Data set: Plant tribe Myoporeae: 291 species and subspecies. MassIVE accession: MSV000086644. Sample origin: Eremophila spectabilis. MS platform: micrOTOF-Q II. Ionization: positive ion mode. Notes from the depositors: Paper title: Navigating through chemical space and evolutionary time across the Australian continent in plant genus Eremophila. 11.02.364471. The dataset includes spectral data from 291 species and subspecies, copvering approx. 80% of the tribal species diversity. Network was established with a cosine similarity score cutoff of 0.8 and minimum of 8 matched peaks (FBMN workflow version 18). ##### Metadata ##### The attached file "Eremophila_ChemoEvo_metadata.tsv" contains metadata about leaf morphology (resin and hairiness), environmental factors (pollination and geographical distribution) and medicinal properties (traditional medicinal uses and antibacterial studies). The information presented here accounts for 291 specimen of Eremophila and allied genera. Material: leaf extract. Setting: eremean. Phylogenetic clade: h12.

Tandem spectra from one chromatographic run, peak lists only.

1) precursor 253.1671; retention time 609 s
strong (>30%): 81.0694 95.0851 107.0853 139.0761
medium (5-30%): 93.0708 105.0705 119.0863 133.1011 135.0818 161.0965

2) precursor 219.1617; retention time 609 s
strong (>30%): 97.0645 111.0805 189.1278 204.1526
medium (5-30%): 93.0696 109.1013 121.1007 147.1190 161.0945 163.1148

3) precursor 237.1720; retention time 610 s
strong (>30%): 111.0802 189.1275 204.1510 219.1742
medium (5-30%): 97.0646 109.1010 135.0808 147.1171 163.1123 220.1778

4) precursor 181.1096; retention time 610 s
strong (>30%): 79.0545 91.0550 93.0699 95.0865 107.0858 121.1016 135.1163
medium (5-30%): 81.0702 105.0712 145.1002

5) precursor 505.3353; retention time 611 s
strong (>30%): 139.0744 235.1721 253.1788
medium (5-30%): 97.0985 189.1681 207.1716 217.1596 219.1716 236.1662 254.1921

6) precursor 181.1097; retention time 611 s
strong (>30%): 79.0537 81.0685 91.0556 93.0705 95.0857 105.0698 107.0859 121.0654 121.0999 135.1166

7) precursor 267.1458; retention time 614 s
strong (>30%): 123.1161
medium (5-30%): 81.0705 95.0848 99.0438 119.0833 133.1042 143.0865 147.0819 147.1255 175.1426

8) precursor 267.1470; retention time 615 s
strong (>30%): 123.1158
medium (5-30%): 71.0504 81.0718 95.0848 109.1010 147.0838 161.0941 169.1222 203.1432 221.1553

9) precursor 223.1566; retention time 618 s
strong (>30%): 81.0708 93.0686 95.0862 105.0714 107.0862 119.0864 121.1035 137.0972 165.0928 180.1152

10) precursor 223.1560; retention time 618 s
strong (>30%): 93.0693 119.0866 121.1014 137.0962 165.0917 180.1154
medium (5-30%): 95.0843 105.0706 107.0855 121.0658

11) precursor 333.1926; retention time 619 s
strong (>30%): 133.1006 139.0771 175.1490 203.1445
medium (5-30%): 69.0345 87.0443 119.0868 135.0840 173.1305 185.1331

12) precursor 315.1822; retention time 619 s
strong (>30%): 185.0955 185.1292 213.1274 239.1417 240.1466 241.1607 297.1845
medium (5-30%): 223.1527 227.1451 279.1736

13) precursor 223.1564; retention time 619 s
strong (>30%): 93.0691 95.0848 107.0856 121.0995 137.0962 165.0898 180.1149
medium (5-30%): 69.0694 109.1041 121.0670

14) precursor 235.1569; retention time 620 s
strong (>30%): 177.0912 192.1157
medium (5-30%): 93.0694 105.0690 109.1028 119.0863 135.0807 159.0796 161.0974 193.1184

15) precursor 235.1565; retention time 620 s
strong (>30%): 177.0910 192.1155
medium (5-30%): 93.0694 95.0861 107.0856 133.1019 135.0797 161.0943 193.1192 219.1751

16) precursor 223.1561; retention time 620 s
strong (>30%): 107.0859 119.0830 121.1026 137.0957 165.0943 180.1134
medium (5-30%): 93.0705 95.0850 135.1150 147.0823

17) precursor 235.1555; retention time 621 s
strong (>30%): 177.0915 192.1145
medium (5-30%): 93.0697 107.0862 119.0846 133.1018 135.0808 159.0796 161.0952 193.1208

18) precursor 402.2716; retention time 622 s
strong (>30%): 129.0549 271.2051 289.2155 299.2014 317.2134
medium (5-30%): 139.0741 205.1537 281.1908 300.2006 318.2169

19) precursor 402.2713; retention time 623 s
strong (>30%): 129.0543 139.0759 187.1488 271.2059 289.2164 299.2006 317.2120
medium (5-30%): 175.1497 281.1869 300.2077

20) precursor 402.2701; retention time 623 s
strong (>30%): 129.0547 271.2050 289.2171 299.2006 317.2114
medium (5-30%): 139.0764 187.1484 205.1568 281.1900 300.2076

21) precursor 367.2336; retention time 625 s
strong (>30%): 109.0998 129.0552 139.0761 147.1182 175.1483 187.1495 253.1925 271.2090 289.2154 299.1986

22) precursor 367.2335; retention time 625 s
strong (>30%): 109.1013 129.0531 139.0762 145.1016 159.1173 187.1479 205.1580 271.2054 289.2135 299.2013

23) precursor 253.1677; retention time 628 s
strong (>30%): 95.0854 105.0687 107.0854 119.0859 123.0824 133.1010 161.0972 175.1100 175.1476 217.1597

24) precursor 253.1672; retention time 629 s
strong (>30%): 81.0694 95.0861 105.0704 107.0855 119.0860 123.0788 133.1018 161.0960 175.1111 217.1590

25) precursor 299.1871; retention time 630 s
strong (>30%): 157.1019 169.1027 183.1191 211.1458 223.1486 225.1650
medium (5-30%): 145.1012 197.1338 224.1523 286.0534

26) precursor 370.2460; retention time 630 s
strong (>30%): 157.1017 223.1488 275.1628 281.1901 299.1950
medium (5-30%): 119.0859 187.1505 211.1473 225.1666 263.1791

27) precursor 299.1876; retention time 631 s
strong (>30%): 157.1029 169.1018 171.1189 197.1323 211.1488 223.1478 225.1628
medium (5-30%): 183.1168 209.1321 224.1539

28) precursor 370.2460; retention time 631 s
strong (>30%): 157.1024 187.1478 223.1483 275.1641
medium (5-30%): 119.0855 163.1102 225.1628 263.1783 281.1913 299.1998

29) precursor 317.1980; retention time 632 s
strong (>30%): 119.0862 145.1014 157.1023 169.1012 187.1487 223.1485 225.1642
medium (5-30%): 171.1171 211.1479 263.1767

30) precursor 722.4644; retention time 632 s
strong (>30%): 299.2016 317.2105 335.2221 370.2604
medium (5-30%): 281.1902 300.2048 318.2151 336.2255 371.2625
weak (<5%): 157.1019
